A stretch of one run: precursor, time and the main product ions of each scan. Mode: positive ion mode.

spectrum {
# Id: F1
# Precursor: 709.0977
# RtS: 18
Mass	RA (%)
622.0286	100
88.0758	17
623.0320	14
540.0102	4
}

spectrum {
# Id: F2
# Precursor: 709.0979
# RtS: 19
Mass	RA (%)
622.0295	100
88.0757	25
623.0353	14
540.0043	6
}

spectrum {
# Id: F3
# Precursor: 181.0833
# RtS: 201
Mass	RA (%)
179.0637	100
136.0216	100
164.0393	77
135.0131	49
137.0227	21
151.0321	17
163.0312	15
150.0259	14
123.0814	12
149.9986	11
138.0190	11
97.9671	9
166.0395	8
124.0823	8
97.0133	8
165.0386	7
100.9341	7
150.9995	6
}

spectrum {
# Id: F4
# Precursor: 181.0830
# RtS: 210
Mass	RA (%)
136.0206	100
164.0397	57
179.0637	57
135.0126	46
163.0321	22
165.0411	12
109.0089	11
97.9670	9
108.0025	9
150.0000	8
}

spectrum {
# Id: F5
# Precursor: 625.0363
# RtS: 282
Mass	RA (%)
622.0286	100
623.0319	20
540.0060	11
477.9891	4
558.0177	4
}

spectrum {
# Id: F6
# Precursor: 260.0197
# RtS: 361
Mass	RA (%)
165.9780	100
166.9843	64
260.0197	29
93.0578	15
167.9722	10
108.0020	8
226.0531	7
125.0063	6
124.0207	5
138.9653	5
168.9808	4
122.0053	4
121.0662	3
}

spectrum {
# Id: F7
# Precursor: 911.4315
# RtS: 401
Mass	RA (%)
911.4342	100
634.3022	85
337.2744	39
361.2724	37
503.1292	36
721.3314	33
606.3016	28
722.3439	27
635.3057	25
485.1236	23
502.2956	14
893.4240	14
197.0780	13
123.0434	13
504.1358	13
693.3416	12
909.4572	12
283.0208	12
362.2766	12
524.2789	11
184.0715	9
386.2770	9
607.3083	8
636.3107	8
385.2674	8
123.0777	8
632.3053	8
497.1887	7
478.2942	7
137.0601	7
479.1846	7
223.0935	6
546.2555	6
164.0089	6
909.4056	6
455.2268	6
}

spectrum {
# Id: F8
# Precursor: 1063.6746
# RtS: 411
Mass	RA (%)
520.3405	100
544.3400	97
184.0731	43
521.3440	34
545.3450	34
104.1066	29
1063.6704	27
542.3225	20
546.3461	6
483.2484	6
526.3311	5
522.3443	5
502.3310	5
543.3246	5
566.3231	5
568.3372	4
}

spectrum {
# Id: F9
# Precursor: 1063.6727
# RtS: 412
Mass	RA (%)
520.3392	100
544.3407	81
542.3230	41
104.1069	37
184.0726	36
521.3448	29
1063.6711	23
545.3439	22
483.2516	15
543.3252	12
566.3228	11
568.3364	8
502.3293	5
590.3318	5
1061.6555	5
522.3479	4
546.3442	4
478.2955	4
526.3297	4
507.2469	4
313.2773	4
209.0772	3
623.4512	3
}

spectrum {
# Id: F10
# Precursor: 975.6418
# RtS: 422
Mass	RA (%)
496.3398	100
497.3432	27
184.0726	18
518.3210	11
104.1069	11
498.3447	6
478.3311	4
459.2496	4
519.3266	3
}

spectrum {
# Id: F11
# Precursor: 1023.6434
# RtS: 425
Mass	RA (%)
496.3409	100
184.0731	70
544.3386	56
497.3441	29
522.3554	26
518.3228	20
498.3474	18
523.3595	15
545.3416	13
485.2643	11
104.1061	11
185.0769	8
546.3484	7
524.3618	7
1019.6968	7
519.3259	7
478.3291	6
1020.6968	5
459.2463	4
525.3660	4
486.2673	3
528.3174	3
547.3628	3
}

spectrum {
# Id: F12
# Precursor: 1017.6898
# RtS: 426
Mass	RA (%)
184.0732	100
496.3403	71
522.3555	56
1017.6905	22
497.3430	21
104.1072	13
523.3611	13
544.3368	13
518.3214	9
185.0760	6
498.3467	4
485.2632	4
504.3425	4
545.3451	4
480.3073	3
478.3308	3
}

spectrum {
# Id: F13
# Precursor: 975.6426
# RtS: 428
Mass	RA (%)
496.3406	100
497.3439	28
184.0732	21
104.1067	8
478.3288	5
498.3477	4
339.2888	4
502.2889	4
}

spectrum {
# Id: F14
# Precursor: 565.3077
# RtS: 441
Mass	RA (%)
339.2889	100
129.0478	81
147.0572	44
157.0961	41
565.3073	25
227.0251	20
123.0402	15
131.0630	14
340.2927	12
563.3622	9
301.0638	8
167.9951	8
295.1144	7
209.0750	7
562.3992	6
547.2999	6
158.1005	6
323.1482	6
313.2695	6
121.0998	5
311.1460	5
265.1021	5
267.1201	4
149.0548	4
209.1158	4
365.1951	4
563.3223	4
307.1528	4
205.0800	4
563.2724	4
123.1156	4
237.1120	4
197.0778	4
97.1027	4
229.0195	4
123.0783	4
}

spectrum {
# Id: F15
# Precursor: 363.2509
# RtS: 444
Mass	RA (%)
363.2502	100
167.9924	50
320.0776	31
253.1430	13
361.2386	11
93.0720	8
195.0985	5
107.0865	5
254.1441	5
121.0625	5
292.0833	5
193.0801	5
179.1059	4
235.1360	4
302.0616	4
97.0675	4
81.0691	4
210.9698	4
95.0848	3
307.1129	3
179.0637	3
123.0786	3
139.0733	3
211.0647	3
161.0959	3
233.1515	3
305.1458	3
}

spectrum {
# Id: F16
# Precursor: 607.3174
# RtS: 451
Mass	RA (%)
173.0739	100
605.4249	23
365.2679	8
174.0772	8
265.0962	5
175.0703	4
184.0722	4
211.0943	3
123.0412	3
}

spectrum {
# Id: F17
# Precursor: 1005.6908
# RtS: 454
Mass	RA (%)
184.0730	100
524.3715	79
525.3748	24
526.2896	11
482.3247	9
341.3045	8
185.0764	7
}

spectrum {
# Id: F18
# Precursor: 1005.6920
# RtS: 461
Mass	RA (%)
524.3721	100
525.3757	27
184.0729	15
546.3541	14
104.1068	11
506.3626	6
526.3777	5
547.3568	4
487.2841	4
}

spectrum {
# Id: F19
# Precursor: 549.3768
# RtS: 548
Mass	RA (%)
549.3790	100
123.0412	11
197.0786	10
209.0788	8
547.3622	8
123.0798	7
181.0837	6
323.1459	6
237.1113	5
307.1534	5
211.0927	4
271.1155	4
137.0576	4
249.1102	4
295.1177	4
293.1401	3
97.0600	3
293.1734	3
329.1541	3
235.1343	3
445.3634	3
309.1300	3
251.0845	3
277.1780	3
107.0840	3
223.0927	3
379.1790	3
193.0815	2
473.3927	2
263.1237	2
167.9948	2
531.4054	2
137.1302	2
339.2905	2
153.0535	2
191.1213	2
}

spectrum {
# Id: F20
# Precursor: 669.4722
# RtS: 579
Mass	RA (%)
669.4706	100
333.2045	4
667.4551	4
354.3361	4
335.2197	4
123.0416	3
209.0777	3
237.1096	3
279.1203	3
137.0566	2
337.2747	2
337.2338	2
583.3990	2
561.3757	2
323.1461	2
355.3423	2
393.2639	2
329.1577	2
389.2323	2
251.1269	2
181.0834	2
353.1570	2
339.2900	2
221.1124	2
195.0985	2
341.1576	2
179.1045	2
335.2550	2
391.2439	2
193.0828	2
367.1676	2
385.1851	2
197.0799	2
309.1294	1
413.2644	1
179.0698	1
}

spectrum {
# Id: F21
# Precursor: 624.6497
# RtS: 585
Mass	RA (%)
622.0297	100
312.3264	80
623.0321	18
313.3291	17
540.0063	12
477.9894	4
558.0182	4
}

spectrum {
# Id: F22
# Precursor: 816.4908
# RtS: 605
Mass	RA (%)
167.9934	100
798.4803	57
799.4844	30
184.0730	27
800.4843	14
337.2748	13
227.1270	12
351.2535	11
169.9893	9
168.9962	9
277.2169	8
780.4698	8
290.1026	7
698.3914	7
613.4823	7
344.1144	6
781.4727	5
436.1600	5
796.4659	4
614.4890	4
435.3471	4
801.4844	4
699.3901	4
507.3680	3
515.4113	3
797.4722	3
}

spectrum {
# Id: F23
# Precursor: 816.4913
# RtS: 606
Mass	RA (%)
167.9934	100
798.4816	57
799.4850	29
184.0733	16
227.1277	15
800.4843	12
337.2746	11
290.1033	11
351.2538	10
168.9958	9
169.9891	8
277.2162	8
780.4717	7
613.4837	7
698.3903	6
344.1140	6
436.1609	4
801.4843	4
435.3458	4
507.3689	3
781.4747	3
796.4644	3
}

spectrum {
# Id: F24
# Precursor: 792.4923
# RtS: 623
Mass	RA (%)
184.0730	100
167.9932	62
774.4800	42
775.4832	22
227.1279	12
776.4850	9
313.2738	8
185.0761	8
290.1032	7
351.2532	7
277.2154	6
168.9960	6
756.4689	5
589.4805	5
169.9887	5
648.5091	4
411.3484	4
344.1147	4
674.3918	4
789.6193	3
}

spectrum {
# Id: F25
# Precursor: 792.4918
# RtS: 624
Mass	RA (%)
184.0732	100
167.9931	72
774.4808	46
775.4841	28
227.1272	13
290.1032	12
313.2737	10
776.4829	10
185.0765	8
168.9967	7
351.2529	7
169.9899	7
277.2147	6
589.4849	5
674.3925	5
756.4736	5
411.3459	4
648.5093	4
789.6169	3
344.1136	3
436.1608	3
}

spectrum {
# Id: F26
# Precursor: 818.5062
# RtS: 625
Mass	RA (%)
167.9933	100
800.4937	47
801.4995	26
798.4807	18
184.0728	15
227.1279	13
277.2159	12
339.2903	11
351.2526	11
802.4995	10
799.4843	10
168.9959	10
290.1024	10
169.9891	9
337.2731	8
615.4994	7
344.1138	6
782.4859	5
700.4082	5
780.4708	4
437.3615	4
509.3846	3
280.0819	3
352.2571	3
783.4872	3
259.2042	3
}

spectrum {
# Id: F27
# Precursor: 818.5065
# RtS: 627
Mass	RA (%)
167.9932	100
800.4959	50
801.4980	28
227.1279	15
290.1036	13
798.4802	12
351.2530	11
802.4996	11
184.0732	11
277.2156	10
339.2900	10
169.9894	9
168.9963	8
799.4849	8
615.4969	7
782.4876	6
337.2741	6
344.1147	5
700.4099	4
780.4728	4
280.0826	4
437.3622	4
436.1618	3
509.3851	3
783.4861	3
}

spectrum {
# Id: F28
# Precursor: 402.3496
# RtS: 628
Mass	RA (%)
137.0592	100
177.0907	86
402.3485	58
138.0665	47
136.0516	37
167.9932	15
150.0670	14
163.0744	11
123.0420	11
191.1066	10
178.0943	9
121.0644	5
149.0589	5
149.0967	5
192.1141	4
109.0657	4
255.1193	4
108.0563	4
197.0766	4
164.0790	4
183.0639	4
97.0646	4
139.0711	4
165.0505	3
151.0737	3
123.0804	3
121.0996	3
}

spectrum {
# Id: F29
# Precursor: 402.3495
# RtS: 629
Mass	RA (%)
137.0592	100
177.0904	74
138.0666	46
402.3498	42
167.9938	28
136.0518	28
150.0671	12
178.0939	12
163.0757	11
151.0737	7
123.0414	6
191.1057	6
197.0778	6
149.0593	6
121.0640	6
109.0648	5
255.1204	5
192.1123	4
149.0959	4
165.0918	3
}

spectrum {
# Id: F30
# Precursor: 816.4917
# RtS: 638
Mass	RA (%)
167.9933	100
798.4814	80
277.2171	46
799.4843	41
800.4899	30
337.2735	26
351.2539	25
250.0713	20
184.0727	19
613.4832	14
801.4924	10
339.2896	10
813.5886	9
352.2552	9
814.5898	9
278.2209	8
168.9956	8
169.9904	7
338.2774	7
251.0794	6
249.2213	6
165.1282	5
135.1177	5
614.4908	5
780.4687	5
121.1009	5
615.4976	5
137.0565	4
227.1278	4
259.2064	4
802.5015	4
181.0834	4
123.0407	4
209.0785	4
151.1111	4
163.1119	3
}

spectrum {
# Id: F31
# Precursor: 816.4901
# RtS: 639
Mass	RA (%)
167.9930	100
798.4799	49
800.4935	30
277.2162	29
184.0735	28
799.4816	27
351.2534	18
337.2736	18
813.5899	16
250.0711	11
339.2870	11
123.0408	11
168.9963	10
801.4963	9
197.0797	9
615.4993	8
613.4892	7
814.5919	7
169.9886	7
278.2194	7
165.1290	6
135.1164	6
237.1097	5
353.2674	5
782.4851	5
137.0568	5
455.2263	5
181.0827	4
403.1955	4
223.0951	4
267.1193	4
161.1345	4
209.0789	4
614.4838	4
802.4955	4
186.0749	4
}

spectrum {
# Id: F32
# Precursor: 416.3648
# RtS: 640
Mass	RA (%)
151.0750	100
416.3654	31
191.1065	24
150.0670	19
152.0797	13
153.0537	9
177.0910	8
123.0807	4
164.0825	4
205.1219	3
192.1111	3
}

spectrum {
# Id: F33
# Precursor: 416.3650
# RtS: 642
Mass	RA (%)
151.0750	100
416.3650	25
191.1064	21
150.0670	19
152.0801	16
177.0904	8
153.0543	5
123.0796	4
164.0822	3
205.1230	3
}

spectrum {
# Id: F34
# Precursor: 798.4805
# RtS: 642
Mass	RA (%)
167.9932	100
780.4712	22
798.4832	12
781.4725	12
184.0733	9
337.2739	9
169.9893	8
335.2581	8
168.9956	8
613.4840	7
782.4727	5
261.2208	4
277.2166	4
351.2540	3
279.2336	3
259.2060	3
}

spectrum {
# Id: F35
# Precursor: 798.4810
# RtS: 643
Mass	RA (%)
167.9932	100
780.4701	20
798.4801	14
781.4739	11
168.9962	10
169.9894	9
337.2740	8
184.0728	7
613.4822	6
335.2589	5
782.4738	5
259.2056	4
351.2530	3
277.2153	3
}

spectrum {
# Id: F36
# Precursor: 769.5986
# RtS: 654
Mass	RA (%)
184.0731	100
769.5960	21
597.4896	7
185.0781	5
751.5853	5
277.2142	4
167.9940	4
598.4934	4
}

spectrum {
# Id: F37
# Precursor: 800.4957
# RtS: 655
Mass	RA (%)
167.9934	100
337.2736	17
782.4839	13
168.9959	10
169.9895	9
783.4879	8
615.4988	7
780.4692	6
279.2320	6
353.2679	6
800.4949	5
184.0736	4
781.4694	4
277.2163	4
616.5018	3
784.4922	3
338.2762	3
}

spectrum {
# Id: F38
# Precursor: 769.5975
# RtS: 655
Mass	RA (%)
184.0732	100
769.5977	35
167.9933	11
597.4894	8
751.5872	6
752.5911	5
277.2166	4
477.3583	4
598.4893	4
185.0754	4
109.1016	4
613.4816	3
337.2751	3
}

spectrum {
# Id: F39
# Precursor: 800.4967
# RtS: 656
Mass	RA (%)
167.9933	100
782.4855	17
337.2740	12
800.4963	11
783.4895	9
168.9958	9
169.9892	8
279.2321	5
615.4991	5
353.2692	5
784.4895	4
338.2773	3
}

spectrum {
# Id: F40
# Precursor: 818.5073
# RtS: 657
Mass	RA (%)
167.9932	100
800.4966	67
801.4992	42
277.2158	33
339.2898	24
802.5062	23
351.2537	16
184.0725	13
615.4993	13
168.9968	10
250.0725	9
340.2916	8
803.5141	8
278.2201	7
616.5026	7
815.5961	6
169.9889	6
259.2068	5
165.1264	5
304.0832	5
352.2589	5
782.4824	4
249.2232	4
95.0855	4
816.6050	4
109.1005	4
798.4748	4
818.5043	4
337.2749	4
341.3031	4
149.1321	4
396.1342	4
155.1079	4
123.0424	3
816.4861	3
195.1002	3
}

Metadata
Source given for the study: food metagenome
Instrument: maXis
Sample: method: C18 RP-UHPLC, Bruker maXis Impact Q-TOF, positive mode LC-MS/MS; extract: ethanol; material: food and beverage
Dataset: Global Foodomics dataset 3500
